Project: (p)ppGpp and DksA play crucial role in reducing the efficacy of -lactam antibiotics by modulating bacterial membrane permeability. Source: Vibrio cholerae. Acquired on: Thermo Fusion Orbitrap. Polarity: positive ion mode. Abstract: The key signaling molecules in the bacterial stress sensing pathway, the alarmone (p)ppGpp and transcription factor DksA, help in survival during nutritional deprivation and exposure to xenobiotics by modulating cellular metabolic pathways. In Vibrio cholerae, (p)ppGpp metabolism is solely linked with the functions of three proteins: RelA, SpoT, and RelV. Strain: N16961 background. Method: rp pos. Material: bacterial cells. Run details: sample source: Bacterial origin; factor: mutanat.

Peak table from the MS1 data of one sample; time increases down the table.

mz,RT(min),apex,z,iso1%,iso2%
567.447,11.81,1.4e4,-,-,-
414.700,11.81,1.2e4,2,53,-
736.978,11.81,1.0e4,-,-,-
214.113,11.81,7.0e3,-,-,-
785.463,11.84,2.3e4,2,51,-
369.298,11.84,1.7e4,-,-,-
180.984,11.84,1.6e4,-,-,-
816.447,11.84,1.1e4,-,-,-
806.418,11.84,6.4e3,-,-,-
678.470,11.84,6.3e3,-,-,-
759.448,11.87,2.7e4,1,59,-
824.441,11.87,2.1e4,1,36,49
786.468,11.87,2.0e4,-,-,-
158.012,11.87,1.2e4,-,-,-
415.183,11.87,1.2e4,-,-,-
103.007,11.87,1.2e4,-,-,-
765.466,11.87,1.1e4,-,-,-
693.470,11.87,1.0e4,-,-,-
733.433,11.87,8.5e3,-,-,-
154.965,11.87,8.1e3,-,-,-
401.167,11.87,7.5e3,-,-,-
360.214,11.87,6.7e3,-,-,-
817.466,11.90,4.0e4,1,45,-
162.974,11.90,3.8e4,-,-,-
419.715,11.90,3.1e4,-,-,-
757.432,11.90,2.4e4,1,44,-
695.485,11.90,1.8e4,-,-,-
784.498,11.90,1.8e4,1,53,-
812.428,11.90,1.2e4,-,-,-
428.210,11.90,1.1e4,-,-,-
822.457,11.90,1.0e4,-,-,-
828.439,11.90,9.8e3,-,-,-
411.726,11.90,9.5e3,-,-,-
137.030,11.90,8.4e3,-,-,-
277.265,11.90,8.2e3,-,-,-
101.008,11.93,4.2e4,-,-,-
120.979,11.93,2.8e4,-,-,-
177.007,11.93,2.6e4,-,-,-
70.981,11.93,2.3e4,-,-,-
839.447,11.93,1.7e4,-,-,-
823.483,11.93,1.5e4,-,-,-
845.464,11.93,1.4e4,-,-,-
206.102,11.93,1.1e4,-,-,-
776.462,11.93,1.0e4,-,-,-
88.953,11.93,1.0e4,-,-,-
257.136,11.93,9.8e3,-,-,-
301.133,11.93,9.5e3,-,-,-
217.038,11.93,8.9e3,-,-,-
183.100,11.93,7.0e3,-,-,-
103.978,11.95,3.3e4,-,-,-
88.991,11.95,3.1e4,-,-,-
73.029,11.95,1.3e4,-,-,-
71.952,11.95,1.2e4,-,-,-
120.020,11.95,1.2e4,-,-,-
138.989,11.95,1.2e4,-,-,-
153.005,11.95,1.1e4,-,-,-
121.989,11.95,1.0e4,-,-,-
234.097,11.95,9.3e3,-,-,-
371.174,11.95,7.6e3,-,-,-
175.985,11.95,6.8e3,-,-,-
175.036,11.95,6.7e3,-,-,-
133.976,11.95,6.6e3,-,-,-
247.085,11.95,5.7e3,-,-,-
162.950,11.95,5.6e3,-,-,-
169.047,11.95,4.5e3,-,-,-
142.949,11.98,3.7e4,-,-,-
398.242,11.98,3.5e4,-,-,-
255.059,11.98,2.8e4,-,-,-
359.211,11.98,2.7e4,-,-,-
125.986,11.98,2.7e4,-,-,-
161.094,11.98,2.4e4,-,-,-
136.004,11.98,1.5e4,-,-,-
151.045,11.98,1.5e4,-,-,-
103.007,11.98,1.5e4,-,-,-
345.195,11.98,1.5e4,-,-,-
166.002,11.98,1.4e4,-,-,-
357.147,11.98,1.1e4,-,-,-
143.997,11.98,1.1e4,-,-,-
167.107,11.98,8.4e3,-,-,-
131.961,11.98,8.1e3,-,-,-
203.059,11.98,6.1e3,-,-,-
236.915,11.98,6.0e3,-,-,-
185.080,11.98,5.3e3,-,-,-
172.979,12.01,3.9e4,-,-,-
221.154,12.01,3.5e4,-,-,-
134.035,12.01,3.2e4,-,-,-
144.948,12.01,2.6e4,-,-,-
144.981,12.01,2.4e4,-,-,-
174.976,12.01,2.3e4,-,-,-
152.969,12.01,2.1e4,-,-,-
130.965,12.01,2.0e4,-,-,-
160.960,12.01,1.7e4,-,-,-
277.096,12.01,1.6e4,-,-,-
162.959,12.01,1.3e4,-,-,-
105.040,12.01,1.2e4,-,-,-
80.948,12.01,1.2e4,-,-,-
195.000,12.01,1.0e4,-,-,-
181.002,12.01,9.6e3,-,-,-
269.211,12.01,8.9e3,-,-,-
199.094,12.01,8.0e3,-,-,-
443.268,12.01,7.1e3,-,-,-
355.282,12.01,6.8e3,-,-,-
271.033,12.01,5.8e3,-,-,-
295.224,12.01,5.5e3,-,-,-
226.159,12.01,5.5e3,-,-,-
157.084,12.04,2.8e4,-,-,-
285.191,12.04,2.1e4,-,-,-
153.007,12.04,1.5e4,-,-,-
121.017,12.04,1.0e4,-,-,-
318.159,12.04,9.9e3,-,-,-
219.054,12.04,9.7e3,-,-,-
161.030,12.04,7.3e3,-,-,-
241.205,12.04,7.2e3,-,-,-
142.918,12.04,5.8e3,-,-,-
165.090,12.04,5.2e3,-,-,-
152.947,12.04,5.1e3,-,-,-
315.157,12.04,5.1e3,-,-,-
120.027,12.04,4.8e3,-,-,-
140.032,12.07,1.2e4,-,-,-
642.743,12.07,1.1e4,2,69,-
246.944,12.07,8.0e3,-,-,-
394.347,12.07,5.9e3,-,-,-
327.251,12.07,5.4e3,-,-,-
184.058,12.10,4.0e4,-,-,-
158.963,12.10,3.0e4,-,-,-
176.974,12.10,1.6e4,-,-,-
317.127,12.10,1.0e4,-,-,-
325.135,12.10,6.2e3,-,-,-
244.886,12.10,5.8e3,-,-,-
655.751,12.10,5.7e3,2,99,-
206.067,12.10,4.4e3,-,-,-
299.198,12.13,1.4e4,-,-,-
311.256,12.13,8.4e3,-,-,-
281.945,12.13,7.9e3,-,-,-
197.018,12.13,6.7e3,-,-,-
239.089,12.13,5.9e3,-,-,-
293.288,12.13,3.8e3,-,-,-
225.147,12.13,3.7e3,-,-,-
167.023,12.16,1.5e4,-,-,-
82.945,12.16,4.9e3,-,-,-
237.146,12.16,4.1e3,-,-,-
149.972,12.16,3.7e3,-,-,-
148.976,12.19,2.7e4,-,-,-
197.115,12.19,6.9e3,-,-,-
253.216,12.19,6.2e3,-,-,-
191.935,12.19,5.6e3,-,-,-
255.196,12.19,5.1e3,-,-,-
173.079,12.19,4.4e3,-,-,-
198.037,12.19,4.4e3,-,-,-
267.232,12.19,4.1e3,-,-,-
303.202,12.19,3.9e3,-,-,-
194.118,12.22,2.2e4,-,-,-
313.214,12.22,2.0e4,-,-,-
107.967,12.22,2.0e4,-,-,-
129.030,12.22,1.8e4,-,-,-
136.990,12.22,1.5e4,-,-,-
442.301,12.22,1.1e4,-,-,-
302.145,12.22,8.2e3,-,-,-
165.090,12.22,7.2e3,-,-,-
141.090,12.22,6.5e3,-,-,-
137.077,12.22,6.1e3,-,-,-
169.937,12.22,5.2e3,-,-,-
577.966,12.22,4.9e3,-,-,-
306.243,12.22,4.9e3,-,-,-
108.081,12.22,3.9e3,-,-,-
255.172,12.25,2.2e4,-,-,-
192.008,12.25,7.1e3,-,-,-
203.143,12.25,4.5e3,-,-,-
117.102,12.25,4.3e3,-,-,-
122.089,12.25,4.2e3,-,-,-
325.178,12.28,1.2e4,-,-,-
159.982,12.28,1.1e4,-,-,-
281.209,12.28,5.0e3,-,-,-
116.017,12.28,4.7e3,-,-,-
181.050,12.28,4.1e3,-,-,-
185.081,12.28,4.0e3,-,-,-
141.014,12.31,3.2e4,-,-,-
123.003,12.31,1.5e4,-,-,-
219.028,12.31,8.9e3,-,-,-
241.205,12.31,8.8e3,-,-,-
237.182,12.31,7.6e3,-,-,-
255.136,12.31,5.2e3,-,-,-
271.131,12.31,4.7e3,-,-,-
79.054,12.31,4.4e3,-,-,-
549.078,12.31,4.3e3,-,-,-
240.165,12.34,1.3e4,-,-,-
216.129,12.34,5.0e3,-,-,-
197.117,12.34,3.5e3,-,-,-
113.019,12.37,1.1e4,-,-,-
273.206,12.37,5.2e3,-,-,-
179.105,12.37,3.6e3,-,-,-
165.127,12.40,4.3e3,-,-,-
161.096,12.40,4.2e3,-,-,-
289.237,12.40,4.1e3,-,-,-
172.141,12.43,5.6e3,-,-,-
187.001,12.43,4.8e3,-,-,-
239.089,12.43,4.5e3,-,-,-
251.201,12.43,4.4e3,-,-,-
205.988,12.46,1.8e4,-,-,-
151.975,12.46,6.1e3,-,-,-
171.101,12.46,4.5e3,-,-,-
119.070,12.46,4.2e3,-,-,-
483.076,12.46,4.1e3,-,-,-
360.319,12.46,4.0e3,-,-,-
81.053,12.46,3.4e3,-,-,-
205.012,12.49,1.3e4,-,-,-
253.216,12.49,5.8e3,-,-,-
195.100,12.49,3.6e3,-,-,-
320.288,12.49,3.0e3,-,-,-
196.003,12.52,7.6e3,-,-,-
151.075,12.52,5.8e3,-,-,-
93.070,12.52,4.6e3,-,-,-
164.977,12.55,5.0e3,-,-,-
274.939,12.55,4.3e3,-,-,-
265.216,12.55,4.0e3,-,-,-
477.146,12.58,2.7e4,1,30,-
118.094,12.58,5.0e3,-,-,-
163.112,12.58,4.0e3,-,-,-
115.087,12.58,3.2e3,-,-,-
157.159,12.58,3.2e3,-,-,-
149.997,12.61,1.5e4,-,-,-
252.189,12.61,4.3e3,-,-,-
194.147,12.63,3.9e3,-,-,-
352.916,12.63,3.6e3,-,-,-
293.288,12.63,3.5e3,-,-,-
247.206,12.63,3.3e3,-,-,-
179.107,12.63,3.1e3,-,-,-
217.032,12.66,1.1e4,-,-,-
168.008,12.66,9.0e3,-,-,-
305.190,12.66,8.0e3,-,-,-
187.096,12.66,4.7e3,-,-,-
129.054,12.66,3.9e3,-,-,-
292.220,12.66,3.6e3,-,-,-
196.961,12.66,3.5e3,-,-,-
223.097,12.69,4.6e3,-,-,-
175.111,12.69,4.2e3,-,-,-
159.113,12.69,3.9e3,-,-,-
118.050,12.69,3.7e3,-,-,-
213.001,12.72,7.5e3,-,-,-
479.143,12.72,6.4e3,-,-,-
172.978,12.72,5.5e3,-,-,-
171.102,12.72,5.2e3,-,-,-
205.122,12.72,4.5e3,-,-,-
164.136,12.72,4.4e3,-,-,-
428.382,12.72,4.0e3,-,-,-
192.944,12.72,3.9e3,-,-,-
128.115,12.72,3.7e3,-,-,-
217.159,12.72,3.7e3,-,-,-
137.060,12.72,3.4e3,-,-,-
277.265,12.75,9.7e3,-,-,-
139.055,12.75,9.0e3,-,-,-
107.028,12.75,8.8e3,-,-,-
229.180,12.75,5.7e3,-,-,-
126.042,12.75,5.6e3,-,-,-
128.107,12.75,3.7e3,-,-,-
352.282,12.75,3.6e3,-,-,-
158.081,12.75,2.9e3,-,-,-
222.113,12.78,5.3e3,-,-,-
280.097,12.78,4.5e3,-,-,-
139.139,12.78,3.4e3,-,-,-
135.023,12.81,2.1e4,-,-,-
141.091,12.81,1.2e4,-,-,-
151.148,12.81,5.0e3,-,-,-
231.011,12.81,4.9e3,-,-,-
250.201,12.81,4.5e3,-,-,-
236.209,12.81,4.2e3,-,-,-
563.555,12.81,4.0e3,-,-,-
163.148,12.81,4.0e3,-,-,-
112.076,12.81,3.6e3,-,-,-
226.098,12.81,3.2e3,-,-,-
241.180,12.84,5.7e3,-,-,-
207.159,12.84,4.0e3,-,-,-
203.143,12.84,3.3e3,-,-,-
305.252,12.84,3.0e3,-,-,-
167.107,12.87,1.2e4,-,-,-
199.985,12.87,4.9e3,-,-,-
247.112,12.87,4.7e3,-,-,-
187.096,12.87,2.9e3,-,-,-
225.146,12.87,2.8e3,-,-,-
162.991,12.90,2.9e4,-,-,-
237.184,12.90,5.8e3,-,-,-
235.190,12.90,5.2e3,-,-,-
199.094,12.90,3.8e3,-,-,-
175.111,12.90,2.9e3,-,-,-
173.079,12.93,5.6e3,-,-,-
195.123,12.93,5.1e3,-,-,-
521.136,12.93,3.3e3,-,-,-
310.310,12.93,2.7e3,-,-,-
234.946,12.96,6.8e3,-,-,-
594.158,12.96,4.5e3,-,-,-
122.089,12.96,4.1e3,-,-,-
131.951,12.96,3.9e3,-,-,-
206.951,12.96,3.5e3,-,-,-
104.071,12.99,3.8e3,-,-,-
289.237,12.99,3.5e3,-,-,-
215.201,12.99,3.3e3,-,-,-
251.237,13.02,4.6e3,-,-,-
286.932,13.02,2.9e3,-,-,-
88.039,13.02,2.8e3,-,-,-
297.279,13.05,5.2e3,-,-,-
162.991,13.08,2.7e4,-,-,-
165.091,13.08,1.7e4,-,-,-
119.070,13.08,4.4e3,-,-,-
464.131,13.08,4.1e3,-,-,-
360.319,13.08,3.9e3,-,-,-
136.120,13.08,3.5e3,-,-,-
393.298,13.08,3.4e3,-,-,-
139.050,13.08,2.7e3,-,-,-
115.039,13.11,4.5e3,-,-,-
239.237,13.11,4.3e3,-,-,-
151.007,13.11,4.2e3,-,-,-
213.959,13.11,3.0e3,-,-,-
236.209,13.14,4.4e3,-,-,-
270.251,13.14,3.9e3,-,-,-
143.082,13.14,3.8e3,-,-,-
201.185,13.17,3.4e3,-,-,-
175.111,13.17,3.3e3,-,-,-
103.006,13.17,3.1e3,-,-,-
183.102,13.20,9.2e3,-,-,-
166.094,13.20,3.3e3,-,-,-
537.099,13.23,4.2e3,-,-,-
118.050,13.23,3.9e3,-,-,-
247.206,13.23,3.8e3,-,-,-
431.086,13.23,3.5e3,-,-,-
225.149,13.23,3.3e3,-,-,-
163.075,13.23,2.6e3,-,-,-
129.055,13.26,5.9e3,-,-,-
175.036,13.26,3.2e3,-,-,-
597.679,13.29,4.5e3,-,-,-
136.076,13.29,3.6e3,-,-,-
102.009,13.29,2.4e3,-,-,-
137.060,13.32,4.8e3,-,-,-
345.195,13.32,4.2e3,-,-,-
81.053,13.32,3.9e3,-,-,-
257.211,13.35,5.0e3,-,-,-
165.091,13.38,2.3e4,-,-,-
126.055,13.38,5.1e3,-,-,-
563.555,13.38,4.6e3,-,-,-
158.126,13.38,4.1e3,-,-,-
179.179,13.38,3.2e3,-,-,-
163.148,13.41,3.7e3,-,-,-
151.007,13.41,3.3e3,-,-,-
129.055,13.44,5.5e3,-,-,-
242.220,13.44,4.9e3,-,-,-
167.068,13.44,4.7e3,-,-,-
164.980,13.44,4.6e3,-,-,-
252.189,13.44,4.1e3,-,-,-
263.249,13.44,3.9e3,-,-,-
95.061,13.44,3.4e3,-,-,-
115.087,13.47,5.1e3,-,-,-
189.112,13.47,3.8e3,-,-,-
152.969,13.47,3.4e3,-,-,-
141.066,13.50,3.6e3,-,-,-
152.997,13.50,3.0e3,-,-,-
112.076,13.50,2.8e3,-,-,-
171.102,13.53,6.4e3,-,-,-
122.089,13.53,4.6e3,-,-,-
293.288,13.53,3.9e3,-,-,-
465.128,13.53,3.2e3,-,-,-
118.094,13.55,4.4e3,-,-,-
240.205,13.55,3.5e3,-,-,-
223.097,13.58,3.0e3,-,-,-
255.196,13.61,4.1e3,-,-,-
148.976,13.64,2.3e4,-,-,-
183.101,13.64,1.1e4,-,-,-
115.039,13.64,5.1e3,-,-,-
165.139,13.64,4.9e3,-,-,-
267.232,13.64,4.6e3,-,-,-
257.211,13.64,3.6e3,-,-,-
219.211,13.64,3.2e3,-,-,-
161.132,13.64,3.1e3,-,-,-
153.054,13.64,3.0e3,-,-,-
129.054,13.67,5.5e3,-,-,-
194.162,13.67,4.5e3,-,-,-
239.076,13.67,4.3e3,-,-,-
118.943,13.67,3.4e3,-,-,-
89.060,13.70,2.4e4,-,-,-
128.107,13.70,4.5e3,-,-,-
165.091,13.73,3.1e4,-,-,-
374.103,13.73,8.1e3,-,-,-
171.102,13.73,6.8e3,-,-,-
75.081,13.73,2.8e3,-,-,-
115.039,13.79,5.6e3,-,-,-
187.169,13.79,4.1e3,-,-,-
100.039,13.82,4.2e3,-,-,-
197.116,13.82,3.0e3,-,-,-
449.122,13.85,5.3e3,-,-,-
83.049,13.85,4.0e3,-,-,-
